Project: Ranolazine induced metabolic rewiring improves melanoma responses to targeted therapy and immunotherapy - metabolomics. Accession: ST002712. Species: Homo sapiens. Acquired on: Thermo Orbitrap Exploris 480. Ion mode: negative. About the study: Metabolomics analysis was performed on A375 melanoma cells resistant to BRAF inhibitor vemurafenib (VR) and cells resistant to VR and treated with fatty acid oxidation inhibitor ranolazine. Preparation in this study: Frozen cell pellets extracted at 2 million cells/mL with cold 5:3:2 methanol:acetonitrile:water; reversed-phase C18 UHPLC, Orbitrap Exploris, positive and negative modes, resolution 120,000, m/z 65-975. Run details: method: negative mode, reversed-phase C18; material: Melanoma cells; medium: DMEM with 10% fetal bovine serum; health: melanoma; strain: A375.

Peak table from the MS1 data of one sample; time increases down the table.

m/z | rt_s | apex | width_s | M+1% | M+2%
463.289 | 126 | 7.0e4 | 1 | - | -
327.254 | 126 | 6.7e4 | 2 | - | -
166.994 | 126 | 6.3e4 | 5 | - | -
283.191 | 126 | 3.6e5 | 2 | - | -
357.228 | 126 | 3.3e5 | 3 | - | -
540.331 | 126 | 2.9e5 | 3 | - | -
772.513 | 126 | 2.5e5 | 10 | 51 | -
746.498 | 126 | 2.3e5 | 8 | - | -
287.223 | 126 | 1.8e5 | 4 | - | -
259.137 | 126 | 1.3e5 | 1 | - | -
115.076 | 126 | 1.2e5 | 11 | - | -
347.094 | 126 | 9.0e4 | 5 | - | -
243.124 | 126 | 6.8e4 | 2 | - | -
406.307 | 126 | 6.1e4 | 3 | - | -
720.897 | 127 | 2.2e5 | 2 | 89 | -
395.244 | 127 | 1.2e5 | 1 | - | -
359.244 | 127 | 9.5e4 | 6 | - | -
191.108 | 127 | 8.7e4 | 4 | - | -
721.417 | 127 | 8.1e4 | 2 | - | -
185.082 | 127 | 7.8e4 | 10 | - | -
331.249 | 127 | 6.8e4 | 2 | - | -
331.213 | 127 | 6.5e4 | 2 | - | -
97.328 | 127 | 9.3e4 | 2 | - | -
374.113 | 127 | 5.5e4 | 3 | - | -
507.191 | 127 | 5.3e4 | 5 | - | -
285.207 | 127 | 5.4e5 | 2 | - | -
358.232 | 127 | 7.2e4 | 1 | - | -
159.066 | 127 | 7.1e4 | 5 | - | -
99.045 | 127 | 6.7e4 | 2 | - | -
521.259 | 127 | 5.9e4 | 2 | - | -
313.165 | 127 | 5.4e4 | 4 | - | -
641.370 | 127 | 1.5e5 | 8 | - | -
856.511 | 127 | 1.4e5 | 6 | 63 | -
501.111 | 127 | 1.1e5 | 8 | - | -
747.500 | 127 | 1.0e5 | 7 | - | -
223.134 | 127 | 7.3e4 | 2 | - | -
237.098 | 127 | 6.1e4 | 2 | - | -
459.260 | 128 | 2.7e5 | 2 | 33 | -
287.186 | 128 | 1.0e5 | 2 | - | -
97.328 | 128 | 9.5e4 | 2 | - | -
305.176 | 128 | 9.4e4 | 2 | - | -
431.247 | 128 | 8.0e4 | 3 | - | -
229.145 | 128 | 7.7e4 | 2 | - | -
399.239 | 128 | 6.8e4 | 4 | - | -
128.035 | 128 | 6.1e4 | 5 | - | -
195.139 | 128 | 2.2e5 | 2 | - | -
341.233 | 128 | 2.0e5 | 2 | - | -
93.824 | 128 | 8.4e4 | 2 | - | -
243.197 | 128 | 6.9e5 | 2 | 14 | -
219.103 | 128 | 3.7e5 | 1 | - | -
412.172 | 128 | 2.4e5 | 5 | - | -
655.385 | 128 | 2.1e5 | 7 | - | -
419.283 | 128 | 2.0e5 | 12 | - | -
498.262 | 128 | 1.6e5 | 1 | - | -
297.207 | 128 | 1.3e5 | 7 | - | -
351.217 | 128 | 1.1e5 | 4 | - | -
472.347 | 128 | 1.1e5 | 1 | - | -
457.281 | 128 | 9.2e4 | 3 | - | -
446.331 | 128 | 8.8e4 | 1 | - | -
242.176 | 128 | 8.1e4 | 11 | - | -
207.139 | 128 | 7.2e4 | 2 | - | -
431.185 | 128 | 7.0e4 | 1 | - | -
106.041 | 129 | 4.1e5 | 1 | - | -
428.313 | 129 | 2.4e5 | 1 | - | -
313.202 | 129 | 2.1e5 | 3 | - | -
442.329 | 129 | 1.5e5 | 1 | - | -
422.258 | 129 | 1.3e5 | 6 | - | -
103.040 | 129 | 8.6e4 | 6 | - | -
109.041 | 129 | 6.5e4 | 2 | - | -
80.917 | 129 | 5.5e4 | 2 | - | -
241.145 | 129 | 5.4e4 | 2 | - | -
548.238 | 129 | 5.2e4 | 2 | - | -
375.239 | 129 | 1.9e5 | 4 | - | -
143.071 | 129 | 1.5e5 | 7 | - | -
382.308 | 129 | 1.1e5 | 1 | - | -
557.461 | 129 | 7.8e4 | 2 | - | -
473.218 | 129 | 3.9e5 | 2 | 35 | -
361.223 | 129 | 1.5e5 | 1 | - | -
249.150 | 129 | 1.4e5 | 2 | - | -
169.123 | 129 | 1.3e5 | 4 | - | -
358.250 | 129 | 8.6e4 | 3 | - | -
535.274 | 129 | 7.7e4 | 7 | - | -
119.035 | 129 | 7.0e4 | 4 | - | -
314.242 | 129 | 6.6e4 | 2 | - | -
311.223 | 130 | 2.2e5 | 9 | - | -
375.280 | 130 | 2.2e5 | 2 | - | -
459.202 | 130 | 1.7e5 | 2 | - | -
404.255 | 130 | 1.2e5 | 2 | - | -
431.177 | 130 | 8.8e4 | 4 | - | -
222.077 | 130 | 4.7e5 | 1 | - | -
582.378 | 130 | 2.0e5 | 5 | - | -
97.328 | 130 | 1.5e5 | 2 | - | -
387.239 | 130 | 1.4e5 | 2 | - | -
891.588 | 130 | 1.2e5 | 5 | - | -
319.177 | 130 | 9.9e4 | 7 | - | -
395.239 | 130 | 9.7e4 | 4 | - | -
355.249 | 130 | 9.6e4 | 7 | - | -
568.362 | 130 | 8.6e4 | 6 | - | -
705.892 | 130 | 8.0e4 | 2 | - | -
451.216 | 130 | 7.4e4 | 1 | - | -
